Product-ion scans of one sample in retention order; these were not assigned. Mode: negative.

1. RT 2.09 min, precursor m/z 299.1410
<59.0074, 84>; <62.9671, 525>; <75.0094, 84>; <77.0369, 253>; <87.0068, 169>; <91.0516, 84>; <111.0166, 84>; <121.0277, 999>; <122.0284, 84>; <135.0377, 84>; <148.0229, 84>; <149.0110, 84>; <217.0080, 84>

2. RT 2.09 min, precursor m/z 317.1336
<74.0244, 999>; <77.0345, 500>; <98.0194, 500>; <103.0544, 500>; <116.9234, 500>; <121.0292, 999>; <127.1093, 500>; <154.9524, 500>; <165.0538, 500>; <169.0291, 500>; <173.1164, 999>; <237.2022, 500>; <255.2348, 500>

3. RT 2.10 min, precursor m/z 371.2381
<41.9989, 149>; <59.0128, 988>; <61.9931, 298>; <74.0220, 446>; <81.0290, 149>; <111.0580, 149>; <121.0277, 149>; <134.0549, 149>; <156.9950, 298>; <174.0438, 149>; <184.0664, 149>; <192.0492, 298>; <223.0208, 149>; <224.2375, 446>; <227.1230, 149>; <227.1993, 149>; <234.1563, 298>; <236.2423, 446>; <291.1105, 149>; <293.2577, 999>; <325.2567, 595>; <337.2531, 446>

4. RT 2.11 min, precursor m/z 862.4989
<59.0117, 179>; <61.9875, 359>; <94.9225, 179>; <116.9294, 179>; <116.9705, 359>; <121.0292, 179>; <279.2350, 179>; <281.2485, 179>; <303.2211, 179>; <303.2357, 179>; <500.2849, 179>; <690.5092, 179>; <699.4848, 179>; <700.4922, 179>; <716.4847, 179>; <718.5096, 179>; <718.5549, 179>; <726.5281, 359>; <726.5622, 179>; <730.5598, 179>; <744.5339, 179>; <744.5569, 359>; <758.5438, 179>; <781.4856, 179>; <788.5129, 999>; <788.5445, 538>; <788.5997, 179>; <789.5549, 359>

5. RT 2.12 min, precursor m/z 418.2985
<59.0138, 183>; <61.9886, 480>; <74.0099, 310>; <107.0450, 37>; <119.0479, 37>; <121.0323, 146>; <141.0183, 37>; <171.0629, 110>; <180.0697, 146>; <192.0492, 999>; <193.0494, 37>; <277.0205, 37>; <282.2532, 110>; <374.3088, 37>

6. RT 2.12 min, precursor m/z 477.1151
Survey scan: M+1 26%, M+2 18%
<59.0138, 55>; <74.0075, 166>; <78.9654, 111>; <96.9664, 55>; <115.0349, 55>; <121.0339, 55>; <132.0532, 55>; <138.9800, 55>; <171.0519, 55>; <174.0531, 55>; <192.0492, 999>; <193.0611, 111>; <281.2438, 166>; <283.2574, 55>; <284.2634, 111>; <284.2776, 55>; <287.1372, 221>; <287.1491, 166>; <288.1262, 55>; <365.1148, 55>; <418.2782, 55>; <459.2885, 55>

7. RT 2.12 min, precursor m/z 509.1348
<114.0333, 113>; <149.0607, 338>; <152.9943, 113>; <158.0337, 113>; <169.1003, 338>; <174.0438, 113>; <192.0472, 338>; <193.0494, 113>; <227.0235, 113>; <250.0489, 113>; <255.1226, 226>; <281.0600, 226>; <281.2556, 999>; <283.2574, 113>; <284.2681, 226>; <287.1419, 451>; <311.0815, 226>; <355.0654, 113>; <393.3128, 113>

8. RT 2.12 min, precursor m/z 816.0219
<59.0149, 14>; <253.2162, 125>; <255.2348, 14>; <279.2326, 45>; <281.2485, 130>; <283.2314, 14>; <327.2415, 14>; <480.3050, 14>; <509.3012, 14>; <671.4898, 14>; <741.5463, 14>; <742.5453, 999>; <757.4721, 14>; <757.5031, 14>; <757.5262, 21>

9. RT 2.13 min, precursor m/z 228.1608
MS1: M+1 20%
<61.9875, 366>; <69.0082, 366>; <74.0087, 366>; <79.9586, 183>; <98.0041, 183>; <134.0190, 183>; <148.0280, 999>; <167.1471, 183>; <177.0298, 366>; <211.1324, 733>

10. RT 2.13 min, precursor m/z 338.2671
<41.9980, 484>; <59.0160, 323>; <74.0220, 999>; <96.9594, 323>; <112.0746, 161>; <127.0475, 161>; <170.0554, 161>; <222.0816, 161>; <256.2234, 161>; <294.2787, 323>; <338.2704, 161>

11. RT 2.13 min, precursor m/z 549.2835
<62.9660, 500>; <189.0659, 500>; <256.1897, 500>; <464.3008, 999>; <464.3220, 999>; <513.3140, 500>

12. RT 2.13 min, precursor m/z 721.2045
<152.9943, 200>; <169.0893, 200>; <192.0491, 400>; <257.2208, 200>; <281.2460, 200>; <287.1418, 599>; <289.0952, 200>; <301.2203, 999>; <302.2112, 400>; <303.2258, 599>; <355.0627, 200>; <355.0812, 400>; <365.1013, 200>; <387.1035, 400>; <417.2441, 200>; <436.2733, 400>; <437.2864, 200>; <514.0815, 200>; <549.3911, 200>; <571.1619, 200>; <648.4850, 200>

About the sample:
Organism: Homo sapiens
Instrument: ABI Sciex 6600 TripleTOF
Preparation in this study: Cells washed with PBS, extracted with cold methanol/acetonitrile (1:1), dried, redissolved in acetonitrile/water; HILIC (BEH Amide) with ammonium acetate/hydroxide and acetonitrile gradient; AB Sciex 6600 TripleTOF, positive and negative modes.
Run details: strain: PLC/PRF/5 (PLC) hepatocellular carcinoma cell line; material: Cultured cells; genotype: wild type; chromatography: HILIC; ACQUITY UPLC BEH Amide (100 x 2.1mm,1.7um)
Project: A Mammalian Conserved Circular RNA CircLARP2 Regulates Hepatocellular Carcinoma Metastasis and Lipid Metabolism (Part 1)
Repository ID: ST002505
